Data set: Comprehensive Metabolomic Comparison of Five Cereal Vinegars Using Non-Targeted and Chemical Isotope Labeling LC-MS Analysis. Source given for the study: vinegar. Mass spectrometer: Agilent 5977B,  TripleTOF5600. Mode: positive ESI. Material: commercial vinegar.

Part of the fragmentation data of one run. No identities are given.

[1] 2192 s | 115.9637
strong (>30%): 70.0672
medium (5-30%): 74.9372 68.0566 68.0472 57.9374 55.0610
weak (<5%): 74.9455

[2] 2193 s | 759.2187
strong (>30%): 759.2290 504.1151 416.0417 356.0690 341.0157 282.0517 266.9951 207.0325 147.0640
medium (5-30%): 504.0898 416.0259 342.0204 282.0668 221.0773

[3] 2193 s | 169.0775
strong (>30%): 169.0768
medium (5-30%): 167.0763 142.0727 141.0510 115.0547 56.0481

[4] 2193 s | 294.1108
strong (>30%): 294.1126
medium (5-30%): 165.0703 91.0562 65.0434

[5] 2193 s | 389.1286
strong (>30%): 356.0685 267.9974 267.0002
medium (5-30%): 372.1143 282.0460 265.0210 251.9700 248.9934 73.0485
weak (<5%): 148.0624 129.0517

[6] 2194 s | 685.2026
strong (>30%): 685.2115 430.0703 342.0161 341.0110
medium (5-30%): 430.0946 429.0787 401.9859 356.0658 356.0576 355.0760 268.0038 267.0024 207.0369 147.0642

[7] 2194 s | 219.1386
strong (>30%): 201.1282
medium (5-30%): 89.0592 84.0798
weak (<5%): 173.0995

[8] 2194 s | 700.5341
strong (>30%): 700.5368 537.4736 370.1288
medium (5-30%): 133.0799

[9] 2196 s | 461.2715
strong (>30%): 416.2260 119.0845
medium (5-30%): 401.3488 282.1422 173.1058 135.0777 120.0927
weak (<5%): 151.0734 136.0890 135.0863 109.1003

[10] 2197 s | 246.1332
strong (>30%): 228.2264 228.1265 228.1076 201.0483 84.0826 57.0763
medium (5-30%): 154.0664 128.1110 106.0877 70.0631

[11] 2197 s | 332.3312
strong (>30%): 240.2595 91.0554 58.0688

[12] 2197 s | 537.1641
strong (>30%): 504.1072 416.0383 282.0516 281.0513
medium (5-30%): 342.0256 342.0063 327.9681 326.9662 282.2867 266.0185 266.0061 265.0179 148.0673 147.0655

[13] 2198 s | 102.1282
strong (>30%): 58.0676
medium (5-30%): 102.1257 74.0997 72.0811
weak (<5%): 60.0457 59.0617 57.8889

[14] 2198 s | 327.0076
strong (>30%): 215.0278 152.0593 98.9856
medium (5-30%): 229.1076 228.0951 168.0518 168.0445 151.0516 80.9766 80.9493 77.0430

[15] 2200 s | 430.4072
strong (>30%): 339.3445 311.2818
medium (5-30%): 165.0931 80.9437
weak (<5%): 80.9529

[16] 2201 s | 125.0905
strong (>30%): 57.9383
medium (5-30%): 96.0749 84.0490 83.9359 81.0598 80.0541 67.0346 53.0416
weak (<5%): 83.0637

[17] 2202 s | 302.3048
strong (>30%): 302.3023
medium (5-30%): 284.2842 88.0796
weak (<5%): 284.3070

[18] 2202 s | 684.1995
strong (>30%): 684.2062 429.0908 355.0732 341.0161
medium (5-30%): 400.9819 324.9820 281.0545 266.9935 250.9615 221.0853 207.0281 147.0617 73.0481
weak (<5%): 295.1006

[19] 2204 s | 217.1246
strong (>30%): 199.1140 83.0464 80.9506
medium (5-30%): 217.1279 155.0876 141.0745

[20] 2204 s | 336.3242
strong (>30%): 81.0719 69.0737

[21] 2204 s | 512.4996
strong (>30%): 512.5002
medium (5-30%): 283.2747 256.2695

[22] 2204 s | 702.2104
strong (>30%): 429.0940 371.0962 355.0698 341.0197 281.0512 267.0027
medium (5-30%): 702.2095 503.0919 445.1388 445.1197 297.0757 223.0664 207.0288 147.0702

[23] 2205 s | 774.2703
strong (>30%): 295.0988 281.0479 223.0928 221.0831
medium (5-30%): 296.1046 283.0577 147.0612

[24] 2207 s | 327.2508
strong (>30%): 233.0290 153.0711 152.0647 98.9866
medium (5-30%): 327.2522 228.0929 227.0944 215.0283 215.0190 187.0289 175.0113 174.9928 168.0613 80.9782

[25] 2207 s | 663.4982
strong (>30%): 663.4907 607.3924
medium (5-30%): 551.3375 551.3141 495.2873 495.2567 439.2002 383.1300 327.0582 136.0647
weak (<5%): 495.2361 439.1735 383.1562

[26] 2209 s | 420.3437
strong (>30%): 420.3378 150.0284 149.0222
medium (5-30%): 85.1036 71.0863 58.0730 57.0782
weak (<5%): 167.0389

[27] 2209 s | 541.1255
strong (>30%): 284.0558 256.2642 127.0915

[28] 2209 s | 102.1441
strong (>30%): 58.0668
medium (5-30%): 74.0955 72.0816
weak (<5%): 56.0509

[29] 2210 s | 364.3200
strong (>30%): 364.3170
medium (5-30%): 112.0366 80.9481
weak (<5%): 71.0863

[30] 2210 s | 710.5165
strong (>30%): 665.4751 665.4540 553.3394 497.2709
medium (5-30%): 609.4119 609.3806 496.2769 496.2329 440.2064 384.1446 383.9220
